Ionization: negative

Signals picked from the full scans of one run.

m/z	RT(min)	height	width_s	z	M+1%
156.893	0.06	5.1e0	6	-	-
206.971	0.08	1.8e1	6	-	-
128.931	0.08	4.7e0	2	-	-
218.869	0.09	1.1e1	4	-	-
173.870	0.10	1.1e1	3	-	-
145.929	0.11	1.2e1	8	-	-
134.985	0.11	9.1e0	3	-	-
132.868	0.12	7.1e0	4	-	-
190.924	0.13	1.3e1	7	-	-
103.917	0.13	1.2e1	6	-	-
116.928	0.14	2.0e1	4	-	-
469.773	0.14	8.1e0	3	-	-
117.934	0.16	4.4e0	6	-	-
118.995	0.17	9.1e0	5	-	-
159.889	0.19	7.1e0	11	-	-
158.890	0.19	6.1e0	5	-	-
100.930	0.19	4.1e0	3	-	-
262.856	0.20	1.2e1	5	-	-
145.925	0.21	8.1e0	3	-	-
611.132	0.23	5.1e0	4	-	-
162.981	0.24	1.2e1	6	-	-
128.927	0.24	5.1e0	3	-	-
183.008	0.25	1.1e1	4	-	-
145.932	0.25	1.1e1	6	-	-
156.889	0.25	6.9e0	3	-	-
161.887	0.27	9.1e0	3	-	-
164.903	0.27	7.1e0	4	-	-
118.990	0.28	6.8e0	6	-	-
104.925	0.31	4.1e0	3	-	-
150.912	0.32	7.1e0	4	-	-
210.947	0.32	6.1e0	2	-	-
128.931	0.33	5.1e0	5	-	-
190.928	0.36	1.7e1	9	-	-
146.936	0.37	1.9e1	7	-	-
173.873	0.38	2.1e1	7	-	-
100.934	0.38	6.8e0	3	-	-
143.903	0.41	6.1e0	4	-	-
156.897	0.41	5.1e0	4	-	-
134.868	0.43	5.1e0	12	-	-
116.927	0.46	1.9e1	12	-	-
162.896	0.46	7.3e0	5	-	-
156.886	0.47	5.1e0	2	-	-
102.949	0.47	2.3e1	5	-	-
162.978	0.52	1.1e1	3	-	-
116.931	0.52	2.0e1	5	-	-
147.889	0.53	5.1e0	3	-	-
101.936	0.54	5.1e0	4	-	-
134.868	0.54	5.1e0	12	-	-
217.857	0.55	7.6e0	4	-	-
117.932	0.55	5.1e0	6	-	-
105.940	0.57	7.1e0	5	-	-
229.020	0.59	5.1e0	3	-	-
173.867	0.60	1.9e1	2	-	-
262.860	0.60	1.0e1	6	-	-
134.985	0.61	1.5e1	9	-	-
307.856	0.61	6.0e0	5	-	-
129.884	0.61	4.1e0	5	-	-
118.940	0.62	6.1e0	4	-	-
159.889	0.63	5.1e0	3	-	-
134.863	0.64	6.1e0	4	-	-
206.972	0.66	2.0e1	4	-	-
134.988	0.67	2.2e1	3	-	-
116.923	0.68	1.4e1	5	-	-
137.008	0.68	4.3e1	5	-	-
430.890	0.71	1.7e1	3	-	-
972.808	0.72	5.3e1	3	-	-
146.961	0.72	4.6e1	4	-	-
843.843	0.72	3.6e1	3	-	-
734.853	0.72	3.2e1	3	-	-
1349.696	0.72	1.2e1	3	-	-
662.827	0.73	5.9e1	3	-	-
975.807	0.73	4.9e1	3	-	-
427.915	0.73	4.2e1	3	-	-
778.801	0.73	3.7e1	4	-	-
228.970	0.73	3.7e1	3	-	-
619.882	0.73	3.0e1	3	-	-
1120.745	0.73	2.7e1	3	-	-
102.986	0.73	2.7e1	3	-	-
766.811	0.73	2.4e1	3	-	-
959.836	0.73	2.4e1	3	-	-
1110.718	0.73	8.1e0	3	-	-
750.838	0.74	2.8e1	3	-	-
1092.776	0.74	2.4e1	2	-	-
420.894	0.74	3.3e1	4	-	-
884.774	0.74	1.4e1	3	-	-
215.044	0.78	5.4e1	2	-	-
350.820	0.85	4.0e1	5	-	-
333.852	0.86	5.1e1	3	-	-
102.056	0.87	5.2e1	4	-	-
107.992	0.87	5.0e1	5	-	-
153.998	0.88	3.0e1	5	-	-
603.997	0.89	2.7e1	4	-	-
572.986	0.90	1.5e1	3	-	-
135.028	0.90	4.0e1	3	-	-
605.003	0.90	2.7e1	3	-	-
666.810	0.90	1.6e1	3	-	-
323.079	0.91	5.7e1	3	-	-
166.972	0.96	6.1e1	3	-	-
663.193	0.96	5.0e1	2	-	-
129.022	0.96	4.2e1	4	-	-
